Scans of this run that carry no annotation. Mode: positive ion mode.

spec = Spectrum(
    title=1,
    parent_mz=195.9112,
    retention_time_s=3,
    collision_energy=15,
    peakList={105.123: 48, 118.919: 50, 120.952: 100, 122.966: 75, 131.056: 60, 133.872: 48, 137.953: 73, 138.946: 55, 138.961: 45, 139.963: 55, 159.065: 53, 161.843: 75, 167.960: 83, 186.093: 48}
)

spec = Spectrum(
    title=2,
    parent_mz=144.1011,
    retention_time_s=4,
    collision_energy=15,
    peakList={111.634: 77, 144.101: 100}
)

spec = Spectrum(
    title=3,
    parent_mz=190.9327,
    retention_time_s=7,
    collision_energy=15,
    peakList={105.897: 61, 107.050: 100, 110.973: 60, 113.962: 37, 117.126: 52, 130.944: 42, 132.905: 44, 164.962: 38, 179.173: 29, 183.897: 46, 185.027: 38, 188.957: 79}
)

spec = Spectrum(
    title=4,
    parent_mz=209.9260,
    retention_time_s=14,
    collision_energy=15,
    peakList={132.904: 69, 149.906: 100, 151.903: 18, 152.898: 14, 167.914: 16, 168.916: 17, 185.972: 22}
)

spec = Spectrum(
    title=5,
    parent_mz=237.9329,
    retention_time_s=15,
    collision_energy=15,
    peakList={102.942: 17, 133.911: 100, 134.902: 23, 141.825: 21, 142.091: 22, 149.905: 92, 150.914: 39, 151.921: 62, 155.058: 37, 158.853: 19, 167.917: 69, 170.913: 18, 171.876: 52, 196.908: 18}
)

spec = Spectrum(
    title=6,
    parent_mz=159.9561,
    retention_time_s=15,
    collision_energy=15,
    peakList={103.007: 85, 105.029: 81, 130.343: 100, 130.514: 68, 138.376: 77}
)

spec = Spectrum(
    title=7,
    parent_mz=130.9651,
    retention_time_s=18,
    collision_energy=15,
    peakList={106.012: 100, 114.001: 38, 118.957: 60, 120.904: 48, 121.902: 44}
)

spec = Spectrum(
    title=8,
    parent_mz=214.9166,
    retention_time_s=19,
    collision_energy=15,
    peakList={118.918: 58, 120.952: 71, 142.927: 92, 150.911: 71, 156.895: 75, 181.987: 83, 198.906: 100}
)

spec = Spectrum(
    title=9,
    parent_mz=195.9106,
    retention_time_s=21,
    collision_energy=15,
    peakList={118.919: 78, 120.953: 100, 122.949: 79, 129.066: 67, 135.035: 79, 136.928: 96, 138.967: 58, 140.954: 83, 156.961: 75}
)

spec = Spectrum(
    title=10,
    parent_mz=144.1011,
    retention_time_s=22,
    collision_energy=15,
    peakList={111.962: 100, 144.101: 68}
)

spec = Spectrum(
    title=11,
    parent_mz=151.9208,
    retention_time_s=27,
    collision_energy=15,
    peakList={136.041: 29, 136.939: 27, 140.654: 100}
)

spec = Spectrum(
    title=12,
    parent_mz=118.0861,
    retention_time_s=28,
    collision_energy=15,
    peakList={103.250: 100}
)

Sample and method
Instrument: Waters SYNAPT G2-S
